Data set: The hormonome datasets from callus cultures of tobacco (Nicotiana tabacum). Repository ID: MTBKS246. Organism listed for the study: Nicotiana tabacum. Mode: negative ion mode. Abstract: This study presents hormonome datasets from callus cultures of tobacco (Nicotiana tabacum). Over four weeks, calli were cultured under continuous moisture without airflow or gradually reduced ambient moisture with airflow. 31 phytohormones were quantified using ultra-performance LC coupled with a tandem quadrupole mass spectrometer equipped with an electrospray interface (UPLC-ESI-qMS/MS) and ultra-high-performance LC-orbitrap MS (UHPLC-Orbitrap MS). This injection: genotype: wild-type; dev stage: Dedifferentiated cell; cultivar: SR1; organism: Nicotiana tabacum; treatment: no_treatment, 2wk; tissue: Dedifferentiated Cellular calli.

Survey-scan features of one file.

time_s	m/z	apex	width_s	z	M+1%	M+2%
887	214.062	1.7e3	5	-	-	-
887	209.067	1.1e4	97	-	-	-
891	214.150	5.5e3	5	-	-	-
892	214.003	1.5e3	8	-	-	-
892	208.985	1.5e3	16	-	-	-
894	209.101	7.8e3	6	-	-	-
896	209.061	1.4e3	5	-	-	-
896	214.109	5.1e4	7	-	-	-
899	209.013	1.3e3	4	-	-	-
901	214.039	1.4e3	2	-	-	-
901	214.072	6.7e2	5	-	-	-
902	214.003	1.8e3	9	-	-	-
903	209.101	1.2e3	2	-	-	-
903	214.063	1.4e3	9	-	-	-
906	209.082	3.3e4	11	-	-	-
907	214.081	1.0e3	4	-	-	-
910	214.117	9.5e4	5	-	-	-
912	214.149	2.4e6	6	-	-	-
915	209.118	2.8e5	6	-	-	-
919	209.155	4.1e3	6	-	-	-
921	209.013	1.6e3	4	-	-	-
921	214.082	8.9e2	4	-	-	-
922	209.020	8.1e2	3	-	-	-
926	214.088	3.6e4	6	-	-	-
926	214.150	8.3e4	6	-	-	-
929	214.082	9.0e2	2	-	-	-
933	214.063	1.7e3	5	-	-	-
937	208.984	1.6e3	17	-	-	-
937	209.057	1.6e3	15	-	-	-
938	214.080	7.4e2	2	-	-	-
939	214.003	2.6e3	15	-	-	-
941	214.088	9.0e2	3	-	-	-
942	209.014	8.8e2	2	-	-	-
944	209.082	1.5e4	10	-	-	-
945	208.985	2.0e3	8	-	-	-
946	214.109	1.6e3	9	-	-	-
947	209.013	1.5e3	4	-	-	-
949	208.985	1.1e3	5	-	-	-
951	214.063	1.5e3	7	-	-	-
952	214.036	9.6e2	3	-	-	-
953	209.013	1.2e3	4	-	-	-
953	214.072	1.5e3	3	-	-	-
954	209.056	1.0e3	4	-	-	-
955	214.003	2.2e3	10	-	-	-
956	209.101	2.1e5	7	-	-	-
960	209.056	1.8e3	6	-	-	-
960	208.984	1.7e3	14	-	-	-
960	214.081	1.6e3	3	-	-	-
960	214.182	1.4e3	4	-	-	-
965	209.095	7.9e3	2	-	-	-
966	209.057	1.1e3	2	-	-	-
966	214.063	1.1e3	4	-	-	-
968	209.082	3.1e5	6	-	-	-
969	209.101	7.0e5	6	-	-	-
969	214.036	1.0e3	4	-	-	-
970	214.109	2.8e3	9	-	-	-
970	214.018	1.9e3	3	-	-	-
971	209.021	1.1e3	3	-	-	-
973	209.057	1.3e3	8	-	-	-
979	208.985	1.9e3	14	-	-	-
979	214.150	1.9e3	21	-	-	-
982	209.013	1.5e3	3	-	-	-
982	214.003	1.7e3	15	-	-	-
987	209.009	3.9e3	21	-	-	-
988	209.155	3.2e3	12	-	-	-
989	214.145	2.0e4	8	-	-	-
990	209.013	1.4e3	5	-	-	-
990	209.056	1.3e3	5	-	-	-
991	214.036	8.5e2	2	-	-	-
995	214.003	1.9e3	8	-	-	-
995	214.088	7.1e2	2	-	-	-
996	209.072	9.5e2	3	-	-	-
996	209.014	8.9e2	3	-	-	-
998	214.154	2.0e3	11	-	-	-
999	209.020	1.4e3	3	-	-	-
1002	209.046	1.1e4	149	-	-	-
1003	209.013	1.4e3	5	-	-	-
1006	214.150	1.2e3	2	-	-	-
1006	214.036	8.8e2	2	-	-	-
1007	214.063	1.7e3	6	-	-	-
1009	214.149	9.1e2	3	-	-	-
1010	214.003	1.8e3	18	-	-	-
1010	214.109	1.5e3	5	-	-	-
1011	209.155	2.3e3	10	-	-	-
1012	214.036	1.0e3	2	-	-	-
1012	209.005	5.9e3	149	-	-	-
1012	209.014	1.2e3	5	-	-	-
1013	214.153	2.1e3	2	-	-	-
1015	209.057	2.3e3	5	-	-	-
1019	214.109	1.6e3	4	-	-	-
1019	214.153	1.8e3	3	-	-	-
1020	208.940	4.0e3	48	-	-	-
1020	209.021	1.1e3	3	-	-	-
1023	333.022	2.0e3	3	-	-	-
1023	333.120	1.9e3	3	-	-	-
1023	331.072	6.6e3	6	-	-	-
1024	331.168	1.8e3	5	-	-	-
1024	333.099	1.7e3	3	-	-	-
1025	331.131	7.6e3	9	-	-	-
1027	331.148	7.2e3	9	-	-	-
1027	333.182	2.8e3	9	-	-	-
1029	331.177	1.1e5	8	-	-	-
1030	333.208	2.7e3	4	-	-	-
1031	333.099	2.2e3	6	-	-	-
1031	333.023	1.4e3	4	-	-	-
1033	333.120	2.2e3	9	-	-	-
1033	331.140	9.7e3	28	-	-	-
1035	331.192	1.9e3	4	-	-	-
1036	333.156	5.2e3	18	-	-	-
1036	331.046	1.8e3	2	-	-	-
1037	331.249	1.7e4	5	-	-	-
1037	333.111	2.4e3	9	-	-	-
1038	333.229	2.5e3	2	-	-	-
1038	333.099	1.6e3	2	-	-	-
1039	333.147	1.1e4	8	-	-	-
1039	331.106	3.0e3	5	-	-	-
1040	333.062	1.7e3	4	-	-	-
1041	331.148	1.5e4	7	-	-	-
1041	333.219	1.6e3	2	-	-	-
1042	333.099	1.6e3	3	-	-	-
1042	333.229	1.7e3	2	-	-	-
1044	333.192	4.4e4	7	-	-	-
1044	331.167	9.5e3	8	-	-	-
1045	331.204	3.0e4	7	-	-	-
1046	333.120	1.7e3	4	-	-	-
1048	333.229	1.7e3	3	-	-	-
1048	331.213	5.6e4	17	-	-	-
1049	333.031	7.3e3	6	-	-	-
1051	333.245	2.5e4	6	-	-	-
1051	331.240	3.1e6	6	-	-	-
1053	331.131	2.9e3	8	-	-	-
1055	331.000	1.3e4	89	-	-	-
1056	333.229	2.1e3	3	-	-	-
1058	333.100	1.9e3	5	-	-	-
1059	333.111	3.9e3	14	-	-	-
1060	333.245	7.5e3	5	-	-	-
1060	333.023	1.8e3	5	-	-	-
1061	331.240	1.1e6	6	-	-	-
1064	331.148	1.1e4	6	-	-	-
1066	333.229	1.5e3	3	-	-	-
1067	330.984	1.5e3	3	-	-	-
1069	333.120	3.2e3	10	-	-	-
1070	333.245	3.2e3	4	-	-	-
1071	331.131	2.4e3	8	-	-	-
1071	333.031	1.7e3	4	-	-	-
1072	333.182	3.7e3	5	-	-	-
1073	331.148	8.7e3	19	-	-	-
1075	331.203	3.8e5	5	-	-	-
1076	333.208	4.4e3	5	-	-	-
1076	331.177	1.2e5	15	-	-	-
1077	331.070	3.7e3	5	-	-	-
1081	333.168	2.7e6	6	-	-	-
1081	331.249	2.2e4	10	-	-	-
1083	331.167	2.6e4	8	-	-	-
1083	331.156	1.4e4	6	-	-	-
1087	331.192	1.9e3	8	-	-	-
1089	331.015	2.0e3	7	-	-	-
1089	333.284	2.4e3	5	-	-	-
1089	330.983	1.4e3	3	-	-	-
1091	331.249	1.8e4	8	-	-	-
1093	333.075	3.4e3	9	-	-	-
1093	333.049	1.6e3	3	-	-	-
1098	333.062	8.4e2	2	-	-	-
1098	331.177	1.3e5	9	-	-	-
1098	333.023	2.3e3	2	-	-	-
1098	333.111	2.0e3	8	-	-	-
1099	333.182	3.6e3	7	-	-	-
1099	333.208	1.9e3	4	-	-	-
1100	331.119	5.1e3	22	-	-	-
1100	331.104	2.5e3	11	-	-	-
1101	331.240	4.3e3	10	-	-	-
1101	333.023	1.5e3	3	-	-	-
1101	331.131	2.0e3	3	-	-	-
1102	331.155	1.5e4	10	-	-	-
1102	331.203	1.5e4	6	-	-	-
1103	331.131	2.9e3	3	-	-	-
1104	333.229	5.3e3	11	-	-	-
1105	331.148	3.2e3	3	-	-	-
1105	333.208	1.7e3	4	-	-	-
1107	333.192	4.2e4	6	-	-	-
1108	331.213	4.7e4	6	-	-	-
1109	330.984	1.1e3	2	-	-	-
1109	333.022	1.5e3	2	-	-	-
1109	331.168	2.3e3	8	-	-	-
1109	331.192	1.7e3	5	-	-	-
1109	331.131	1.6e3	2	-	-	-
1111	322.130	1.5e3	2	-	-	-
1112	322.203	6.7e3	3	-	-	-
1112	322.151	2.5e3	5	-	-	-
1112	328.177	2.5e3	3	-	-	-
1115	328.222	5.5e5	7	-	-	-
1117	322.130	1.6e3	2	-	-	-
1117	322.151	1.6e3	3	-	-	-
1119	322.203	1.7e3	3	-	-	-
1119	328.177	3.4e3	7	-	-	-
1120	328.195	1.7e3	2	-	-	-
1124	322.143	3.1e3	5	-	-	-
1126	328.119	3.8e3	7	-	-	-
1126	322.239	5.8e3	6	-	-	-
1128	328.139	6.6e3	8	-	-	-
1128	328.196	2.1e3	3	-	-	-
1131	322.203	4.1e3	8	-	-	-
1132	328.223	7.6e5	8	-	-	-
1134	328.119	2.2e3	4	-	-	-
1138	322.187	3.8e3	6	-	-	-
1138	328.248	1.3e3	4	-	-	-
1142	322.239	4.0e3	6	-	-	-
1144	322.139	1.5e3	2	-	-	-
1146	328.149	4.7e3	11	-	-	-
1150	322.094	2.4e3	15	-	-	-
1151	328.120	2.1e3	4	-	-	-
1151	328.130	1.9e3	3	-	-	-
1153	322.138	4.0e3	8	-	-	-
1154	322.166	6.8e3	7	-	-	-
1154	322.151	1.7e3	3	-	-	-
1156	328.149	1.5e3	3	-	-	-
1158	328.222	4.0e5	8	-	-	-
1159	322.130	1.6e3	4	-	-	-
1161	328.148	1.9e3	4	-	-	-
1162	322.211	1.5e3	5	-	-	-
1163	322.143	2.2e3	3	-	-	-
1166	328.140	1.7e3	3	-	-	-
1166	328.120	1.8e3	6	-	-	-
1168	322.141	1.6e3	2	-	-	-
1169	322.130	2.4e3	8	-	-	-
1170	322.175	1.1e4	10	-	-	-
1171	322.107	3.7e3	6	-	-	-
1174	328.223	6.7e6	6	-	-	-
1174	322.203	6.4e5	7	-	-	-
1178	328.140	4.7e3	9	-	-	-
1178	322.130	1.4e3	6	-	-	-
1181	322.188	1.3e3	3	-	-	-
1183	328.177	1.9e3	11	-	-	-
1187	322.143	2.2e3	3	-	-	-
1190	322.166	2.8e3	14	-	-	-
1191	328.119	3.0e3	15	-	-	-
1191	322.175	1.0e4	8	-	-	-
1197	322.211	4.0e3	8	-	-	-
1198	328.177	1.7e3	12	-	-	-
1199	322.188	5.3e3	8	-	-	-
1204	328.149	4.4e3	9	-	-	-
1205	322.136	2.4e4	7	-	-	-
1210	328.213	3.1e3	6	-	-	-
1211	328.140	5.5e3	12	-	-	-
1212	328.177	1.9e3	9	-	-	-
1214	328.149	1.2e3	2	-	-	-
1214	322.212	1.5e3	5	-	-	-
1218	322.142	2.4e3	4	-	-	-
1223	328.176	2.9e3	6	-	-	-
